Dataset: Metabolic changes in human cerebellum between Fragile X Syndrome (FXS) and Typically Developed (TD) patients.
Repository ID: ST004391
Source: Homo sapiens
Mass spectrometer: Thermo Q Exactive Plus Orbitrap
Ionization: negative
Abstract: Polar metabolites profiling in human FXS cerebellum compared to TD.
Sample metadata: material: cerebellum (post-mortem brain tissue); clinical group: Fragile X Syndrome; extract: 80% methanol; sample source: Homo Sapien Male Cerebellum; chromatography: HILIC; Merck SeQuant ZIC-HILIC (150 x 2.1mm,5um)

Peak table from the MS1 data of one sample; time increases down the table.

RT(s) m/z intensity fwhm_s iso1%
864 243.100 2.3e4 13 -
865 84.008 1.5e5 38 -
865 170.081 2.6e4 17 -
865 137.939 2.3e4 36 -
866 115.919 2.6e4 13 -
866 201.113 2.1e4 25 -
866 152.071 1.9e4 15 -
868 182.931 3.2e4 33 -
868 116.071 2.8e4 77 -
868 138.019 2.3e4 10 -
869 115.039 1.7e5 36 -
869 230.851 3.7e4 17 -
869 155.070 3.0e4 41 -
869 114.950 2.5e4 15 -
869 112.050 2.5e4 29 -
872 134.894 1.4e5 22 -
872 192.911 2.7e4 74 -
872 226.844 2.4e4 25 -
872 294.831 2.0e4 9 -
872 182.864 2.0e4 46 -
872 183.138 2.0e4 60 -
874 91.029 1.1e5 13 -
874 210.078 3.0e4 12 -
874 85.998 2.1e4 49 -
875 186.078 8.3e4 15 -
875 160.051 5.2e4 12 -
875 201.078 4.6e4 10 -
875 216.089 3.9e4 13 -
875 146.071 3.9e4 13 -
875 133.040 3.7e4 13 -
875 184.062 3.5e4 13 -
875 166.061 3.3e4 16 -
875 174.066 2.6e4 12 -
875 162.030 2.0e4 6 -
877 116.923 2.2e4 7 -
877 72.008 2.2e4 13 -
877 144.066 1.9e4 15 -
878 119.024 3.5e4 10 -
878 135.055 2.8e4 13 -
878 151.039 2.1e4 16 -
880 129.055 1.5e5 57 -
880 136.050 1.3e5 9 -
880 202.073 4.6e4 10 -
880 173.046 3.9e4 13 -
880 205.072 2.2e4 10 -
880 137.023 2.0e4 30 -
881 124.050 7.5e4 15 -
881 116.930 6.6e4 6 -
881 177.077 5.0e4 12 -
881 120.019 2.8e4 10 -
881 178.061 2.6e4 10 -
881 160.062 2.6e4 12 -
881 136.039 2.3e4 7 -
882 87.044 1.3e5 100 -
882 93.008 4.9e4 12 -
882 164.046 3.7e4 13 -
882 179.056 3.1e4 6 -
882 127.050 2.8e4 32 -
882 90.026 2.0e4 17 -
884 97.028 3.2e4 13 -
885 116.923 2.2e4 6 -
887 225.089 3.1e4 4 -
887 199.097 2.8e4 46 -
887 230.104 2.5e4 4 -
887 242.105 2.3e4 4 -
887 240.089 2.2e4 4 -
887 229.084 2.0e4 7 -
888 134.894 1.3e5 9 -
890 114.933 1.9e5 17 -
890 178.061 3.6e4 17 -
890 137.046 2.3e4 9 -
891 87.019 2.4e4 9 -
893 201.906 3.7e4 87 -
893 135.894 2.3e4 16 -
894 131.035 1.8e5 10 -
894 134.035 1.7e5 19 -
894 175.062 1.4e5 17 -
894 121.051 1.4e5 19 -
894 159.067 1.3e5 19 -
894 134.894 1.3e5 12 -
894 133.051 1.2e5 12 -
894 150.066 1.1e5 19 -
894 107.024 1.1e5 19 -
894 118.040 1.1e5 19 -
894 189.077 1.0e5 16 -
894 202.073 8.2e4 12 -
894 108.019 8.1e4 17 -
894 172.062 7.9e4 16 -
894 198.078 7.0e4 16 -
894 119.024 6.6e4 4 -
894 184.062 6.4e4 6 -
894 146.035 5.7e4 19 -
894 146.071 5.6e4 12 -
894 152.046 5.3e4 17 -
894 228.089 5.3e4 3 -
894 190.073 5.3e4 19 -
894 164.046 5.1e4 16 -
894 191.057 4.6e4 12 -
894 188.057 4.3e4 6 -
894 225.089 4.2e4 3 -
894 133.040 3.8e4 17 -
894 161.082 3.7e4 16 -
894 151.062 3.6e4 10 -
894 212.094 3.6e4 9 -
894 110.043 3.2e4 12 -
894 135.030 3.2e4 12 -
894 135.067 3.1e4 13 -
894 162.078 3.0e4 9 -
894 226.073 2.7e4 4 -
894 229.084 2.6e4 4 -
894 243.100 2.4e4 12 -
894 239.105 2.2e4 4 -
894 155.045 2.1e4 7 -
894 224.094 2.0e4 4 -
894 253.084 2.0e4 4 -
894 223.073 1.9e4 4 -
894 244.084 1.9e4 12 -
894 246.100 1.9e4 4 -
895 152.071 2.3e4 13 -
897 99.007 2.6e4 25 -
898 126.030 2.0e4 17 -
900 136.051 1.8e5 19 -
900 91.029 1.5e5 19 -
900 157.051 1.3e5 19 -
900 131.035 1.2e5 7 -
900 105.045 1.0e5 12 -
900 186.078 9.8e4 17 -
900 162.066 9.6e4 17 -
900 147.067 9.5e4 17 -
900 149.046 9.0e4 19 -
900 187.062 8.4e4 17 -
900 173.046 6.3e4 13 -
900 110.035 6.0e4 19 -
900 160.051 5.8e4 17 -
900 216.089 5.5e4 17 -
900 201.078 5.1e4 6 -
900 166.061 4.5e4 16 -
900 138.030 4.2e4 15 -
900 139.050 3.7e4 17 -
900 214.073 3.5e4 7 -
900 134.071 3.0e4 6 -
900 174.066 3.0e4 13 -
900 183.067 2.9e4 6 -
900 179.057 2.9e4 9 -
900 200.093 2.7e4 7 -
900 150.030 2.6e4 7 -
900 210.078 2.6e4 16 -
900 108.055 2.5e4 6 -
900 120.019 2.5e4 9 -
900 174.078 2.3e4 7 -
900 172.141 2.2e4 15 -
900 240.089 2.0e4 4 -
900 162.030 2.0e4 7 -
901 144.056 5.7e4 19 -
901 174.915 3.4e4 15 -
901 107.049 2.8e4 36 -
901 116.923 2.8e4 6 -
901 115.920 2.5e4 30 -
901 200.173 2.0e4 19 -
903 94.992 1.9e5 54 -
903 74.992 4.1e4 17 -
904 92.928 1.8e5 25 -
907 115.039 1.6e5 17 -
907 101.060 1.2e5 9 -
907 116.923 2.8e4 9 -
907 122.032 2.7e4 42 -
907 111.044 2.5e4 36 -
909 147.067 6.6e4 6 -
909 133.040 4.6e4 6 -
909 198.078 4.6e4 6 -
909 164.046 4.1e4 7 -
909 173.046 3.3e4 6 -
909 116.024 2.9e4 6 -
909 200.093 2.8e4 7 -
909 164.954 2.6e4 107 -
909 193.072 2.1e4 7 -
909 170.081 2.0e4 17 -
910 131.035 8.2e4 6 -
910 172.062 3.6e4 6 -
910 119.024 3.4e4 6 -
910 170.996 2.1e4 15 -
911 192.853 2.3e4 20 -
911 87.019 2.1e4 6 -
911 127.050 2.0e4 6 -
911 96.976 2.0e4 39 -
911 191.019 2.0e4 16 -
913 129.055 1.4e5 6 -
913 116.930 6.8e4 7 -
913 183.967 2.9e4 57 -
914 192.911 2.4e4 12 -
916 97.028 3.6e4 9 -
917 91.029 1.9e5 4 -
917 152.045 6.9e4 9 -
917 74.992 3.8e4 13 -
917 166.858 3.6e4 160 -
917 72.008 2.6e4 28 -
917 165.077 2.6e4 20 -
917 249.150 2.3e4 6 -
917 258.857 2.2e4 13 -
917 244.084 2.2e4 9 -
917 104.024 2.0e4 6 -
919 92.928 1.8e5 20 -
919 146.035 5.2e4 12 -
919 211.073 2.7e4 9 -
919 147.030 2.7e4 9 -
919 94.003 2.5e4 6 -
919 126.030 2.2e4 7 -
919 127.014 2.0e4 45 -
920 134.035 1.9e5 12 -
920 118.040 1.5e5 12 -
920 175.062 1.4e5 12 -
920 172.062 9.7e4 10 -
920 124.051 9.5e4 12 -
920 160.051 9.4e4 12 -
920 177.077 9.3e4 12 -
920 147.067 8.8e4 19 -
920 93.008 7.8e4 12 -
920 173.046 7.8e4 12 -
920 214.073 7.3e4 9 -
920 133.040 6.7e4 12 -
920 190.073 6.3e4 12 -
920 158.046 5.9e4 6 -
920 184.062 5.8e4 12 -
920 135.055 5.2e4 12 -
920 188.057 5.2e4 10 -
920 193.072 4.8e4 10 -
920 174.066 4.8e4 12 -
920 123.019 4.7e4 10 -
920 212.094 4.7e4 9 -
920 228.089 4.6e4 10 -
920 210.078 4.6e4 6 -
920 205.073 4.5e4 10 -
920 200.057 4.4e4 10 -
920 225.089 4.3e4 10 -
920 243.100 4.2e4 4 -
920 134.071 4.1e4 12 -
920 162.030 4.0e4 9 -
920 196.062 4.0e4 9 -
920 151.050 4.0e4 29 -
920 203.057 3.9e4 12 -
920 199.062 3.8e4 9 -
920 135.030 3.7e4 13 -
920 176.046 3.5e4 10 -
920 241.084 3.5e4 6 -
920 183.067 3.4e4 9 -
920 177.041 3.4e4 9 -
920 213.089 3.3e4 10 -
920 108.055 3.3e4 10 -
920 255.100 3.2e4 8 -
920 135.067 3.0e4 10 -
920 160.062 2.9e4 12 -
920 185.046 2.9e4 10 -
920 126.055 2.8e4 61 -
920 151.062 2.8e4 6 -
920 156.056 2.7e4 10 -
920 172.051 2.7e4 9 -
920 119.060 2.6e4 10 -
920 230.068 2.5e4 4 -
920 232.084 2.5e4 7 -
920 135.019 2.4e4 9 -
920 154.061 2.4e4 7 -
920 220.084 2.3e4 4 -
920 237.090 2.3e4 6 -
920 215.093 2.3e4 6 -
920 108.038 2.3e4 10 -
920 240.089 2.2e4 10 -
920 242.105 2.2e4 10 -
922 200.094 3.4e4 10 -
922 96.055 2.2e4 9 -
922 138.019 2.1e4 20 -
922 96.959 2.0e4 33 -
922 108.044 2.0e4 39 -
922 142.040 2.0e4 7 -
922 90.026 1.9e4 46 -
923 115.039 1.6e5 10 -
923 194.876 3.1e4 76 -
923 115.050 3.0e4 109 -
923 99.007 2.5e4 33 -
923 226.844 2.3e4 19 -
925 152.045 4.7e4 9 -
925 183.967 2.7e4 52 -
925 116.923 2.5e4 6 -
925 191.093 2.4e4 20 -
925 112.050 2.3e4 19 -
926 129.055 1.6e5 33 -
926 173.117 3.7e4 180 -
926 230.104 2.8e4 5 -
926 199.097 2.7e4 26 -
926 201.113 2.3e4 22 -
927 115.039 1.8e5 25 -
927 114.950 2.9e4 87 -
929 97.028 3.3e4 12 -
929 164.954 2.2e4 28 -
930 226.073 2.8e4 4 -
930 155.070 2.6e4 46 -
930 116.932 2.5e4 9 -
930 96.055 2.4e4 7 -
930 151.039 2.0e4 42 -
932 131.035 1.2e5 6 -
932 179.057 3.2e4 7 -
932 133.059 2.8e4 7 -
932 141.055 2.3e4 13 -
932 153.030 2.1e4 15 -
933 114.933 1.9e5 36 -
933 172.142 3.0e4 17 -
933 116.923 2.5e4 15 -
933 183.138 2.1e4 12 -
935 170.081 2.3e4 15 -
936 127.039 2.4e4 6 -
936 107.049 2.1e4 17 -
936 74.989 2.0e4 6 -
938 200.173 2.3e4 7 -
939 92.928 1.7e5 9 -
939 131.035 1.3e5 10 -
939 94.003 5.8e4 7 -
939 123.019 4.7e4 29 -
939 120.019 4.7e4 7 -
939 158.046 4.1e4 12 -
939 203.093 3.3e4 6 -
939 110.043 3.2e4 15 -
939 147.030 3.0e4 7 -
939 203.057 2.9e4 6 -
939 200.057 2.7e4 6 -
939 103.998 2.5e4 87 -
939 158.035 2.5e4 6 -
939 151.062 2.5e4 15 -
939 212.094 2.5e4 6 -
939 126.055 2.4e4 29 -
939 149.035 2.3e4 6 -
939 95.060 2.2e4 12 -
939 176.082 2.0e4 7 -
939 162.030 2.0e4 6 -
941 91.029 1.8e5 25 -
941 98.023 1.6e5 42 -
941 116.024 4.6e4 13 -
941 176.046 3.1e4 9 -
941 137.046 3.0e4 7 -
941 174.078 2.8e4 7 -
941 174.066 2.6e4 12 -
941 199.097 2.6e4 10 -
941 135.030 2.6e4 15 -
941 183.067 2.6e4 10 -
941 96.055 2.5e4 7 -
941 183.102 2.4e4 93 -
941 250.037 2.3e4 4 -
941 177.041 2.2e4 7 -
941 220.101 2.1e4 7 -
942 161.082 2.3e4 7 -
942 111.044 2.3e4 55 -
943 116.931 5.4e4 10 -
943 118.008 3.9e4 55 -
946 240.089 2.3e4 7 -
948 116.034 2.3e4 64 -
948 182.864 2.2e4 36 -
949 192.911 2.0e4 23 -
951 91.029 1.9e5 12 -
951 98.023 1.7e5 28 -
951 108.019 1.2e5 16 -
951 93.008 8.2e4 16 -
951 74.992 4.4e4 55 -
951 230.105 3.5e4 4 -
951 158.035 3.3e4 13 -
951 200.057 3.3e4 15 -
951 200.093 3.3e4 7 -
951 84.019 3.1e4 7 -
951 180.077 3.1e4 12 -
951 140.965 2.9e4 64 -
951 116.923 2.7e4 12 -
951 155.070 2.6e4 22 -
951 151.039 2.0e4 16 -
951 83.013 2.0e4 6 -
951 253.084 1.9e4 6 -
952 92.928 1.8e5 10 -
952 201.906 2.7e4 55 -
952 127.014 2.3e4 7 -
952 127.039 2.2e4 12 -
952 135.894 2.1e4 16 -
952 138.019 2.0e4 26 -
954 95.979 2.5e4 141 -
955 124.050 1.0e5 23 -
955 134.071 4.6e4 25 -
955 158.046 4.1e4 10 -
955 116.024 3.7e4 9 -
955 108.055 3.3e4 23 -
955 151.050 3.2e4 12 -
955 130.086 2.9e4 15 -
955 212.094 2.8e4 9 -
955 154.061 2.5e4 6 -
955 137.939 2.1e4 30 -
955 118.950 2.0e4 7 -
956 160.062 5.3e4 6 -
956 120.019 3.8e4 13 -
956 204.088 3.6e4 9 -
956 205.073 3.5e4 13 -
956 110.043 3.5e4 17 -
956 98.035 3.1e4 23 -
956 165.077 3.1e4 33 -
956 162.077 2.9e4 28 -
956 172.051 2.4e4 9 -
956 164.082 2.3e4 13 -
